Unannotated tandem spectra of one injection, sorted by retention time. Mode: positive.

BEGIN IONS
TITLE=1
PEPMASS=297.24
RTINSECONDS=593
280.3131 3
279.2515 100
261.2353 9
251.2134 11
233.2341 8
165.1917 5
155.1509 7
140.1493 12
99.1172 15
END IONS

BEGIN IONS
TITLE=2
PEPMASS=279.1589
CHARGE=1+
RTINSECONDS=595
261.1971 14
205.0232 100
149.0200 22
END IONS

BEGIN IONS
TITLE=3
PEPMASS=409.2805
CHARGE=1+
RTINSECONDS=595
409.2794 100
391.2105 16
373.3081 37
259.9459 16
195.1368 25
149.0597 49
138.9795 15
123.1172 27
109.1009 27
END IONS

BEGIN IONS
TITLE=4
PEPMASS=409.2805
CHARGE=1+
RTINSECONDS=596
392.2835 52
391.3280 100
377.3922 4
374.4405 5
373.3957 10
364.2675 4
363.3936 5
353.1485 5
351.2910 8
349.3810 8
345.2919 3
335.2993 11
321.3661 8
311.2747 5
309.3137 4
293.3298 5
287.2332 5
281.2677 4
265.2480 4
195.0626 3
191.0607 3
185.2380 4
137.1538 4
123.1362 5
END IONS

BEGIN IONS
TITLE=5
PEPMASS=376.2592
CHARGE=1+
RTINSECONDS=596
359.2773 30
358.3013 94
357.3703 19
348.3932 4
341.3582 9
340.2558 4
333.3592 4
331.3421 5
320.1271 5
316.3419 6
306.1309 15
302.1700 66
301.2118 6
293.2054 100
292.2539 34
291.2543 24
290.2420 5
275.2605 8
274.2588 6
241.1063 9
209.2476 11
157.1592 4
150.9684 4
END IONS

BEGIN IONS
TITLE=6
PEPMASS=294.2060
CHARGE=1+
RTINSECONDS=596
294.2094 7
276.2322 5
221.1175 100
203.1070 40
179.1068 3
175.1115 8
165.0545 10
161.0964 34
150.0632 3
149.0596 4
136.0761 6
END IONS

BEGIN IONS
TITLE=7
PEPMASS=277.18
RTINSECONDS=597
277.1802 100
259.1695 3
221.1175 64
193.1224 3
165.0913 2
165.0550 8
155.1070 5
149.0599 2
END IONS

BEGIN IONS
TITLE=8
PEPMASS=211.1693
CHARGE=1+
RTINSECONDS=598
211.1696 100
193.1590 4
193.1223 1
169.1214 1
165.1640 18
155.1069 3
151.1485 1
151.1120 2
141.0912 8
137.1328 1
137.0963 4
135.1174 1
134.9723 1
129.0904 1
128.1071 1
127.0755 11
123.1170 7
123.0805 9
119.0491 1
113.0598 2
111.1166 2
109.1012 17
109.0647 3
99.0803 1
97.1010 4
95.0854 9
95.0492 1
END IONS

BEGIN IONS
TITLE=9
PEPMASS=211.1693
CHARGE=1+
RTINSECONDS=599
193.1280 36
169.1561 4
165.1771 100
155.0266 17
151.1871 4
141.0823 18
127.0588 16
123.1000 19
109.1303 26
99.0246 4
97.1354 10
END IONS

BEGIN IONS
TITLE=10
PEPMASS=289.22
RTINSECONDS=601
271.2015 100
261.2299 6
253.1932 8
247.2556 3
243.2301 16
233.2480 8
231.2052 4
229.1951 7
227.2332 3
215.0929 4
167.1440 12
163.1386 3
149.0906 5
END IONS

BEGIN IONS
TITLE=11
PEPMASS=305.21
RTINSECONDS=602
305.2112 100
287.2012 41
269.1904 13
259.2060 9
259.1693 9
249.0705 15
245.1909 10
191.1066 7
189.0917 9
183.1385 13
177.0914 17
175.1123 10
165.1277 17
165.0915 11
155.1434 13
149.0962 8
149.0600 70
147.1172 9
137.1326 15
137.0966 7
135.0808 14
123.1170 83
123.0807 21
121.1014 18
109.1013 18
107.0855 9
99.0439 7
95.0854 8
END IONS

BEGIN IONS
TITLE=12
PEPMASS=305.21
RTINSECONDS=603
288.1891 6
287.1897 100
277.2254 4
273.0887 4
271.2253 3
269.2216 10
263.2808 3
259.2265 14
249.0585 16
247.2186 5
245.2352 7
243.2230 3
231.1764 6
221.1381 4
207.2103 4
203.2188 4
193.2184 4
183.1503 35
165.1118 15
155.1992 3
151.1377 5
149.0782 10
147.1775 3
137.1343 4
123.1019 27
121.1112 5
END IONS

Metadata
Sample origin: Homo sapiens
Mass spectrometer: LTQ Orbitrap Velos
Study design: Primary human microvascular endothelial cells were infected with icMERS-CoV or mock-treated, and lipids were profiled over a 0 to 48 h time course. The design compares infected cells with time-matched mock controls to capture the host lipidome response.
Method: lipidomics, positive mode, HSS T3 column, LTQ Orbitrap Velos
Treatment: mock infection
Extract: MPLEx chloroform phase (lipids)
Material: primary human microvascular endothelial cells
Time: 36 h
Project: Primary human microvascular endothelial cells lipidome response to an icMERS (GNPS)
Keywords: omics, lipidomics, MERS-CoV
Repository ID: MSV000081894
